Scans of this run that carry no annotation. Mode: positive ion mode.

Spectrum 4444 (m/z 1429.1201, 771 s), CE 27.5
627.535 999
146.982 965
751.528 462
810.602 436
605.552 370
467.255 49
188.008 32
627.643 27
627.430 26
810.454 22

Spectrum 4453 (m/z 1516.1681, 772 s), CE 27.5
184.074 999
146.983 77
125.000 42
857.549 35
808.968 35
231.951 35
1002.471 33
858.078 32
539.539 31
135.778 29

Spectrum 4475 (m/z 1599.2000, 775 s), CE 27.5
184.074 999
627.534 599
146.982 509
751.528 352
810.600 344
628.537 340
811.604 233
605.552 230
752.531 206
606.555 128

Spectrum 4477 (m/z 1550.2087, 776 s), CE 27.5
184.074 999
788.624 27
762.604 26
125.000 21
429.658 12
198.088 11
627.543 11

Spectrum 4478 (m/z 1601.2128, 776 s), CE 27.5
184.074 999
146.982 169
628.537 119
185.077 97
627.537 88
629.540 83
752.531 73
811.605 71
812.609 57
753.532 53

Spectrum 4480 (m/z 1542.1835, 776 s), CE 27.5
184.074 999
788.615 50
125.001 27
623.892 24
1422.991 22
504.837 20
122.358 20
719.956 20
705.494 20
122.777 20

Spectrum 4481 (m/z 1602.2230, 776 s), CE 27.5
184.074 999
146.982 94
185.077 90
628.533 61
629.543 55
627.538 41
810.607 41
753.539 40
812.616 37
811.612 31

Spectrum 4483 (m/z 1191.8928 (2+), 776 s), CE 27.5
810.597 999
627.535 875
751.529 822
784.587 599
811.609 435
605.556 364
725.518 341
628.545 281
785.595 273
601.521 263

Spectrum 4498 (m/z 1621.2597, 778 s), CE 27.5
650.587 999
651.591 639
774.580 612
775.583 390
146.982 336
627.534 322
184.074 304
751.529 202
833.655 200
810.598 173

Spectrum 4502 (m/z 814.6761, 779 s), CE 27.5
184.074 999
185.077 90
186.078 52
86.097 37
125.000 15
91.953 10
104.108 10

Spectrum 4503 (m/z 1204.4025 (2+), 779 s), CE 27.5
627.534 999
810.600 985
751.527 800
811.604 397
605.552 319
628.538 307
752.530 263
606.557 99
198.090 49
467.256 34

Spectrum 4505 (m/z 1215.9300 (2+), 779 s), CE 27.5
650.588 999
774.580 831
627.534 803
810.601 728
651.591 660
751.527 555
775.583 542
811.602 456
628.537 378
833.654 333

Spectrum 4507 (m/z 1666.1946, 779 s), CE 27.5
627.534 999
810.600 800
751.526 664
146.982 603
605.550 383
650.586 149
651.589 130
628.544 105
1003.882 76
402.203 65

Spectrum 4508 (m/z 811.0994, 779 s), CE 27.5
146.982 999
184.074 985
627.534 379
86.097 300
605.551 212
751.526 73
91.949 44
628.535 41
95.086 37
467.252 34

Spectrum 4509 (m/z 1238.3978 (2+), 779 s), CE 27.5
810.600 999
627.535 781
751.528 638
811.603 320
752.527 250
628.538 223
605.550 213
650.589 156
774.582 131
833.656 83

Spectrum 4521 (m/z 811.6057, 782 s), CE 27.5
184.074 999
146.982 71
86.097 64
628.537 25
125.000 15
606.553 12
104.107 11

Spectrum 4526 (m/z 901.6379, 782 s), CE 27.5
650.587 999
774.580 405
86.097 206
146.982 130
91.953 116
833.653 75
774.452 24
86.064 22
610.587 21
187.127 17

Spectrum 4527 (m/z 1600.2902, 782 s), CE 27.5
184.074 999
146.982 321
628.538 273
627.534 251
811.606 172
752.532 155
751.524 127
606.554 100
810.604 99
605.549 81

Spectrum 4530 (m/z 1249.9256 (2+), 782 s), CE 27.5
810.601 999
650.588 861
627.533 734
774.583 664
751.524 480
833.651 386
811.600 355
775.585 243
651.595 166
628.540 164

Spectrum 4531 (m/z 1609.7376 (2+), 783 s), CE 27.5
810.602 999
627.534 712
650.588 621
751.529 577
774.582 553
811.607 374
833.657 360
775.586 301
651.591 234
628.538 220

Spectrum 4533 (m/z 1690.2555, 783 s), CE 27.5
650.587 999
651.590 756
774.581 632
775.585 514
146.982 460
810.601 454
751.527 358
627.537 345
833.659 207
752.513 207

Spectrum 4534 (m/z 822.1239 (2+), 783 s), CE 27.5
184.074 999
639.535 62
185.077 61
762.552 58
146.983 44
1090.220 41
402.679 37
225.754 33
212.286 32
220.338 27

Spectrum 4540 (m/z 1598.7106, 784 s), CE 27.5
627.534 999
810.601 673
751.527 640
146.982 615
605.552 371
184.074 136
198.090 84
628.540 69
467.258 58
752.526 35

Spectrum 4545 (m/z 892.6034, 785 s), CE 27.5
146.982 999
627.533 742
86.097 484
810.594 371
751.524 359
605.548 304
91.949 267
91.955 185
651.589 174
184.074 149

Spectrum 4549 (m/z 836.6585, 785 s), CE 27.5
184.074 999
146.982 265
86.097 139
653.541 113
631.565 60
777.552 28
652.592 26
125.000 19
91.954 17
651.591 15

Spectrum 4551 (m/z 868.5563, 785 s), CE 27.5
146.982 999
627.537 691
86.097 388
810.594 364
91.955 308
751.527 291
91.948 290
184.074 179
605.552 142
504.165 115

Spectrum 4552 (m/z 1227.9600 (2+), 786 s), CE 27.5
650.585 999
774.579 872
775.578 338
833.658 335
651.590 299
627.531 257
810.611 214
811.600 182
428.683 152
699.601 145

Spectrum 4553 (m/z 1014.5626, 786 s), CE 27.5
146.982 999
627.535 968
751.531 807
810.603 789
91.952 599
605.552 389
86.097 366
208.078 136
501.418 129
243.872 111

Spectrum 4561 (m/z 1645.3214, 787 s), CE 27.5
650.586 999
146.982 419
627.539 360
651.586 350
774.584 320
987.056 298
609.089 288
218.452 207
148.770 176
130.100 175

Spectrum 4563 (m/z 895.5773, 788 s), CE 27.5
146.982 999
627.533 795
751.528 627
810.598 467
86.097 377
91.950 366
605.549 340
589.054 108
365.704 107
705.464 106

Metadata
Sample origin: Mus musculus
Acquired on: Thermo Q Exactive Orbitrap
Study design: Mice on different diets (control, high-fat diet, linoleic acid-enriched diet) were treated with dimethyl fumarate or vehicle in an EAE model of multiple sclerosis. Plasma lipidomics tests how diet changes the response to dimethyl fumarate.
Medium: high-fat diet
Material: blood plasma
Treatment: dimethyl fumarate
Run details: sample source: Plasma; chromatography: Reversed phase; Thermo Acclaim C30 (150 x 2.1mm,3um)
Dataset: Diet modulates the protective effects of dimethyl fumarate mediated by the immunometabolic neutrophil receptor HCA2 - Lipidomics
